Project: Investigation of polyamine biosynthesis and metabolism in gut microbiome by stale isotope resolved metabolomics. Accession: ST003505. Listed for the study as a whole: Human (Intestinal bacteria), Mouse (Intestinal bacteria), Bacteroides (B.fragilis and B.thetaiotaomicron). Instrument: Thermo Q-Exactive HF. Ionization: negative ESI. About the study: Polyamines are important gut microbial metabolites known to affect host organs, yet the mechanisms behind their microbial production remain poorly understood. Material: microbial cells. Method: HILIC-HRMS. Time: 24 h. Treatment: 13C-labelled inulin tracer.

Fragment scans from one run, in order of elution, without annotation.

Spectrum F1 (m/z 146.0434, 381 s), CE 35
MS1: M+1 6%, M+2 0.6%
{"mz_values": [102.054, 103.057, 128.033, 129.037, 146.043],
 "intensity_values": [100, 5, 56, 4, 35]}

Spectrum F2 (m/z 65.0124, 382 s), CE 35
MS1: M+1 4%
{"mz_values": [64.005, 65.012],
 "intensity_values": [2, 100]}

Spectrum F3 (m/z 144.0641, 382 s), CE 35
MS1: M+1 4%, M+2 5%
{"mz_values": [57.974, 72.044, 73.039, 82.028, 88.038, 100.038, 100.075, 101.070, 116.069, 144.064],
 "intensity_values": [3, 2, 17, 9, 100, 3, 16, 22, 4, 68]}

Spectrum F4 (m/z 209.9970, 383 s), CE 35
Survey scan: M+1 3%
{"mz_values": [68.994, 84.933, 104.993, 121.027, 134.053, 166.052, 166.991],
 "intensity_values": [50, 23, 21, 39, 20, 77, 100]}

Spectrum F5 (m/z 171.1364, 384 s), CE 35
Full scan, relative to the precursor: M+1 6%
{"mz_values": [78.957, 96.043, 96.958, 96.967, 99.054, 109.038, 114.054, 125.033, 127.049, 127.074, 128.032, 143.044, 171.137],
 "intensity_values": [31, 1, 1, 2, 6, 1, 5, 1, 7, 6, 1, 4, 100]}

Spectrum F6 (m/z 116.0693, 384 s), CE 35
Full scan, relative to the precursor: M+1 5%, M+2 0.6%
{"mz_values": [115.074, 116.069],
 "intensity_values": [1, 100]}

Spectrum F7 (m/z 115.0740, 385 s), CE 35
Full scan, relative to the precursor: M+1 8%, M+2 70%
{"mz_values": [53.903, 71.012, 83.012, 115.074],
 "intensity_values": [6, 14, 13, 100]}

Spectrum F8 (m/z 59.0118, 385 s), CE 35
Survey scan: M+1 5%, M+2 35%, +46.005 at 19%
{"mz_values": [57.974, 59.012],
 "intensity_values": [1, 100]}

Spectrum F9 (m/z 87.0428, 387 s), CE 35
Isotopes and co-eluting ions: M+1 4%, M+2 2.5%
{"mz_values": [85.997, 87.007, 87.043],
 "intensity_values": [3, 6, 100]}

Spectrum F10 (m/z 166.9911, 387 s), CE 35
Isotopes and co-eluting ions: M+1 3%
{"mz_values": [68.994, 166.991],
 "intensity_values": [100, 6]}

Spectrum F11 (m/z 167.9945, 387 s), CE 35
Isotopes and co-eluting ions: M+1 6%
{"mz_values": [68.994, 69.997],
 "intensity_values": [100, 3]}

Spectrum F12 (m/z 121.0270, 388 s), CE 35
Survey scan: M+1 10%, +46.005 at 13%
{"mz_values": [93.032, 94.036, 121.027],
 "intensity_values": [100, 7, 44]}

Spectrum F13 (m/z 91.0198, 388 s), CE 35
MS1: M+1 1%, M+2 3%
{"mz_values": [59.965, 74.989, 75.960, 75.988, 91.020],
 "intensity_values": [6, 100, 8, 4, 31]}

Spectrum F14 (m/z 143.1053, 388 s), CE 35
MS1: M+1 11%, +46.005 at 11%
{"mz_values": [82.027, 87.971, 99.043, 99.924, 100.074, 116.069, 143.105],
 "intensity_values": [5, 1, 3, 2, 10, 2, 100]}

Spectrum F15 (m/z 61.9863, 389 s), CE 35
{"mz_values": [56.988, 61.986],
 "intensity_values": [1, 100]}

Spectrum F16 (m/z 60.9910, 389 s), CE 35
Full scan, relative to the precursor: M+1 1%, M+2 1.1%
{"mz_values": [60.991],
 "intensity_values": [100]}

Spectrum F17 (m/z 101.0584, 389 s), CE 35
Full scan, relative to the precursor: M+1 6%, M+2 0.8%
{"mz_values": [56.994, 58.028, 60.991, 82.975, 101.058],
 "intensity_values": [5, 1, 3, 1, 100]}

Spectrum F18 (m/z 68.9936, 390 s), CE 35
{"mz_values": [68.012, 68.994],
 "intensity_values": [1, 100]}

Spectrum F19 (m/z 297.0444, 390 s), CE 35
{"mz_values": [92.999, 149.007, 150.007, 223.026, 264.982, 265.983, 281.013, 282.014, 282.993, 297.045],
 "intensity_values": [3, 100, 7, 4, 53, 8, 26, 6, 10, 90]}

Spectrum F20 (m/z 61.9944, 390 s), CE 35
{"mz_values": [60.991, 61.986],
 "intensity_values": [100, 68]}

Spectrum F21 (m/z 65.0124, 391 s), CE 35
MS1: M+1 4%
{"mz_values": [64.005, 65.012],
 "intensity_values": [1, 100]}

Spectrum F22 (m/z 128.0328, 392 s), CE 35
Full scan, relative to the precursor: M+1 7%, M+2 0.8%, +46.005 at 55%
{"mz_values": [82.027, 85.027, 115.036, 128.033],
 "intensity_values": [2, 4, 2, 100]}

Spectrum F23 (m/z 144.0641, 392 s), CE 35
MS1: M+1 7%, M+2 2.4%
{"mz_values": [73.038, 82.028, 88.038, 100.074, 101.070, 144.064],
 "intensity_values": [17, 7, 100, 25, 22, 87]}

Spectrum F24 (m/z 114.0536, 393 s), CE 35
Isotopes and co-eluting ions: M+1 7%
{"mz_values": [66.033, 68.994, 69.997, 70.028, 71.012, 71.048, 72.007, 83.012, 86.022, 114.054],
 "intensity_values": [2, 15, 1, 1, 19, 2, 1, 28, 1, 100]}

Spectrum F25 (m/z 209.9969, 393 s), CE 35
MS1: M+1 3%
{"mz_values": [68.993, 103.063, 118.997, 121.027, 152.984, 166.992],
 "intensity_values": [100, 19, 19, 35, 22, 26]}

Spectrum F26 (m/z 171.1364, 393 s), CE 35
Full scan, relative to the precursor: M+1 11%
{"mz_values": [78.957, 96.958, 96.967, 99.054, 114.054, 127.049, 127.074, 128.033, 143.043, 171.137],
 "intensity_values": [32, 1, 2, 4, 4, 4, 6, 1, 3, 100]}

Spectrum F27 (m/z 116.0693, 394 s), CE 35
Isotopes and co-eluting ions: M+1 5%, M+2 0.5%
{"mz_values": [97.941, 112.849, 116.069],
 "intensity_values": [1, 1, 100]}

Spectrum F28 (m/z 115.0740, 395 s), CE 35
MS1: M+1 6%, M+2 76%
{"mz_values": [71.012, 82.041, 83.012, 102.969, 115.074],
 "intensity_values": [18, 4, 20, 5, 100]}

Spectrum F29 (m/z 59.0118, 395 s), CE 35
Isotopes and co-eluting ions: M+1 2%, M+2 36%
{"mz_values": [57.974, 59.012],
 "intensity_values": [1, 100]}

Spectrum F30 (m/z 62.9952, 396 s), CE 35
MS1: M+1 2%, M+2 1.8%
{"mz_values": [61.986, 62.983, 62.995],
 "intensity_values": [100, 1, 7]}

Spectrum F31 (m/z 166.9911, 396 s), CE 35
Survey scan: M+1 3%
{"mz_values": [68.994, 166.991],
 "intensity_values": [100, 8]}

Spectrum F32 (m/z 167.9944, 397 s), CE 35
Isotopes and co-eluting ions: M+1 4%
{"mz_values": [68.994, 69.997],
 "intensity_values": [100, 3]}

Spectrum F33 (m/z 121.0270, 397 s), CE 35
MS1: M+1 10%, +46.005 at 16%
{"mz_values": [93.032, 94.035, 121.027],
 "intensity_values": [100, 5, 44]}

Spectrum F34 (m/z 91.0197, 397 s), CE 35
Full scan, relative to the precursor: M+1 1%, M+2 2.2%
{"mz_values": [59.965, 74.989, 75.960, 75.988, 91.020],
 "intensity_values": [5, 100, 7, 5, 31]}

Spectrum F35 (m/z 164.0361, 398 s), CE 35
{"mz_values": [74.989, 77.004, 91.020, 92.999, 121.027, 149.007],
 "intensity_values": [4, 50, 3, 6, 4, 100]}

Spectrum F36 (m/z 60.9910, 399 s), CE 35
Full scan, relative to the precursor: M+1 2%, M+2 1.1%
{"mz_values": [59.983, 60.991],
 "intensity_values": [1, 100]}

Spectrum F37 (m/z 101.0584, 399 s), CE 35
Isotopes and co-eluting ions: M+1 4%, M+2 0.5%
{"mz_values": [56.994, 57.032, 58.028, 60.991, 101.058],
 "intensity_values": [6, 1, 1, 2, 100]}

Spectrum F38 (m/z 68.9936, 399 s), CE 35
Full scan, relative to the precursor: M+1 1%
{"mz_values": [50.002, 54.011, 65.010, 68.994],
 "intensity_values": [1, 1, 1, 100]}

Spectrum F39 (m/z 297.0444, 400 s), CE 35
{"mz_values": [74.988, 92.999, 149.007, 150.007, 223.026, 264.982, 265.982, 281.013, 282.014, 282.992, 297.044],
 "intensity_values": [4, 4, 100, 8, 5, 58, 10, 28, 5, 9, 95]}

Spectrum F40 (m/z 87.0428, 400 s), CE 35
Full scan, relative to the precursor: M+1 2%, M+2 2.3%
{"mz_values": [53.004, 57.971, 62.030, 87.043],
 "intensity_values": [1, 1, 1, 100]}

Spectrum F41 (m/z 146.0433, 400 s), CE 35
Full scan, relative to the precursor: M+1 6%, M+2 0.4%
{"mz_values": [102.054, 103.057, 128.033, 129.036, 146.043],
 "intensity_values": [100, 5, 50, 3, 36]}

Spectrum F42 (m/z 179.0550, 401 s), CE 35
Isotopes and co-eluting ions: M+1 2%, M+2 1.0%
{"mz_values": [59.012, 60.034, 61.018, 73.018, 73.027, 74.022, 85.027, 89.022, 90.045, 91.048, 92.999, 100.001, 116.051, 117.027, 117.055, 118.011, 119.048, 131.033, 134.062, 135.065, 161.044, 179.055],
 "intensity_values": [9, 56, 26, 4, 8, 8, 7, 9, 62, 100, 2, 6, 4, 26, 6, 23, 2, 8, 31, 13, 23, 65]}

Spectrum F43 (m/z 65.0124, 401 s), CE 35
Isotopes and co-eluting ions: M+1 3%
{"mz_values": [64.005, 65.012],
 "intensity_values": [2, 100]}

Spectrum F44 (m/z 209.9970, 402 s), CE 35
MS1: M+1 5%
{"mz_values": [68.993, 71.902, 121.027, 166.052, 166.991, 170.985],
 "intensity_values": [100, 19, 21, 40, 30, 24]}

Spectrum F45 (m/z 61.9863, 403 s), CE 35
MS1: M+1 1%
{"mz_values": [60.991, 61.986],
 "intensity_values": [100, 89]}

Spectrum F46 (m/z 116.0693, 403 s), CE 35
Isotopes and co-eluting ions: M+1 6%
{"mz_values": [73.027, 83.012, 95.964, 116.069],
 "intensity_values": [1, 1, 1, 100]}

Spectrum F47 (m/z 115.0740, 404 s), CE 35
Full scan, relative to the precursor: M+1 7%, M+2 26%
{"mz_values": [71.012, 74.108, 83.012, 115.074],
 "intensity_values": [20, 3, 21, 100]}

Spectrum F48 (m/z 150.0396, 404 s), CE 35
{"mz_values": [104.060, 105.064, 106.067, 107.034, 108.018, 126.028, 132.046, 133.013, 133.050, 134.017, 150.040],
 "intensity_values": [3, 81, 24, 9, 12, 20, 43, 100, 8, 6, 57]}

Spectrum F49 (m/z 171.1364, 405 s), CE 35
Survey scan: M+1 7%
{"mz_values": [78.957, 96.958, 96.967, 99.054, 114.054, 127.049, 127.074, 143.043, 149.032, 171.137],
 "intensity_values": [29, 4, 2, 1, 1, 3, 7, 1, 2, 100]}

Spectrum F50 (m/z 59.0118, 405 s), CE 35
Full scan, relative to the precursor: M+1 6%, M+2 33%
{"mz_values": [57.974, 59.012],
 "intensity_values": [2, 100]}

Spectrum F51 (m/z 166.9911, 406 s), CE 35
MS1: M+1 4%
{"mz_values": [68.994, 166.991],
 "intensity_values": [100, 5]}
